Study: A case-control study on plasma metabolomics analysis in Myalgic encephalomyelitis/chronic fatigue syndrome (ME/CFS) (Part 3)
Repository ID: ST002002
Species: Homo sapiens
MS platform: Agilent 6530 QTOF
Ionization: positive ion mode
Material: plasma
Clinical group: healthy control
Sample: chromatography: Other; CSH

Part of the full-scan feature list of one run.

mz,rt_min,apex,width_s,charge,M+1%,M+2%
429.372,4.31,5.9e3,4,-,-,-
826.425,4.31,3.8e3,3,-,-,-
828.421,4.31,2.6e3,5,1,55,-
122.059,4.32,1.2e4,12,-,-,-
548.488,4.32,2.5e3,4,-,-,-
464.383,4.33,3.0e3,8,-,-,-
390.280,4.33,2.7e3,5,-,-,-
218.123,4.33,2.4e3,4,-,-,-
804.552,4.34,1.2e4,7,1,47,-
854.567,4.34,7.1e3,4,1,45,-
440.216,4.34,4.4e3,19,-,-,-
625.521,4.34,4.0e3,6,1,65,-
430.382,4.34,3.8e3,7,-,-,-
162.118,4.34,3.3e3,6,-,-,-
885.535,4.34,2.9e3,5,-,-,-
153.134,4.34,2.9e3,6,-,-,-
431.376,4.34,2.6e3,5,-,-,-
413.357,4.34,2.5e3,7,-,-,-
566.406,4.34,2.4e3,2,-,-,-
575.502,4.35,7.1e3,4,-,-,-
435.321,4.35,5.6e3,14,-,-,-
704.527,4.35,5.1e3,4,-,-,-
242.121,4.35,4.2e3,32,-,-,-
447.350,4.35,3.6e3,4,-,-,-
576.514,4.35,2.8e3,2,-,-,-
219.204,4.36,2.6e3,6,-,-,-
269.247,4.37,2.9e3,2,-,-,-
924.011,4.37,2.5e3,27,-,-,-
462.148,4.37,5.9e3,4,1,38,33
677.559,4.37,3.7e3,6,-,-,-
548.473,4.37,3.1e3,3,-,-,-
276.195,4.37,2.5e3,5,-,-,-
258.098,4.38,3.7e3,8,-,-,-
197.176,4.39,6.5e3,35,-,-,-
250.988,4.40,4.2e3,7,-,-,-
614.410,4.40,3.2e3,16,-,-,-
727.573,4.41,6.4e3,7,-,-,-
601.520,4.41,4.3e3,3,-,-,-
352.107,4.41,3.1e3,13,-,-,-
300.145,4.42,7.1e3,20,-,-,-
267.254,4.42,5.2e3,57,-,-,-
716.227,4.42,5.2e3,3,1,69,51
774.564,4.43,8.5e3,3,1,51,20
151.096,4.43,3.1e3,4,-,-,-
728.575,4.43,3.0e3,7,-,-,-
711.535,4.44,2.4e3,3,-,-,-
275.276,4.45,5.5e3,25,-,-,-
258.101,4.45,3.8e3,6,-,-,-
230.138,4.46,5.0e3,5,-,-,-
228.106,4.46,4.1e3,19,-,-,-
413.268,4.46,3.8e3,11,-,-,-
814.424,4.46,3.5e3,5,1,54,76
206.090,4.46,2.6e3,7,-,-,-
721.583,4.47,2.8e3,5,-,-,-
855.408,4.47,3.1e3,4,-,-,-
199.175,4.47,2.7e3,6,-,-,-
548.464,4.47,2.5e3,5,-,-,-
752.523,4.48,2.8e3,5,-,-,-
200.076,4.49,5.3e3,12,-,-,-
632.529,4.51,8.9e3,4,-,-,-
686.181,4.51,2.9e3,3,-,-,-
214.193,4.52,6.6e3,62,-,-,-
575.448,4.52,3.7e3,5,-,-,-
242.226,4.52,3.6e3,8,-,-,-
426.199,4.52,4.6e3,15,-,-,-
466.535,4.52,4.5e3,5,1,49,-
302.145,4.52,2.5e3,7,-,-,-
792.552,4.53,9.7e3,4,1,46,19
856.580,4.53,4.2e3,5,1,78,-
352.111,4.53,2.5e3,6,-,-,-
881.414,4.54,3.0e3,2,1,57,84
429.371,4.55,6.1e3,13,-,-,-
626.216,4.55,3.7e3,4,1,63,-
300.143,4.56,6.1e3,5,-,-,-
648.522,4.56,4.2e3,7,1,48,-
464.376,4.56,3.3e3,5,-,-,-
136.068,4.56,2.9e3,4,-,-,-
906.427,4.56,2.9e3,6,-,-,-
153.130,4.56,2.7e3,4,-,-,-
635.506,4.56,2.5e3,6,-,-,-
591.449,4.56,2.4e3,4,-,-,-
564.428,4.57,6.1e3,5,1,33,-
165.114,4.57,2.9e3,5,-,-,-
199.167,4.57,2.4e3,6,-,-,-
715.573,4.57,6.5e3,5,1,65,-
719.568,4.57,6.4e3,6,1,45,-
759.557,4.57,5.3e3,4,-,-,-
886.508,4.57,4.4e3,6,-,-,-
635.516,4.57,3.4e3,6,-,-,-
152.052,4.57,2.4e3,4,-,-,-
592.450,4.57,2.4e3,3,-,-,-
860.501,4.57,2.4e3,3,-,-,-
828.551,4.58,7.1e3,5,1,62,-
802.534,4.58,6.6e3,6,1,57,-
864.620,4.58,4.5e3,3,1,81,-
838.600,4.58,4.0e3,4,-,-,-
905.416,4.58,3.3e3,5,-,-,-
302.149,4.58,2.9e3,5,-,-,-
206.090,4.59,2.9e3,6,-,-,-
1308.378,4.59,2.9e3,5,1,79,72
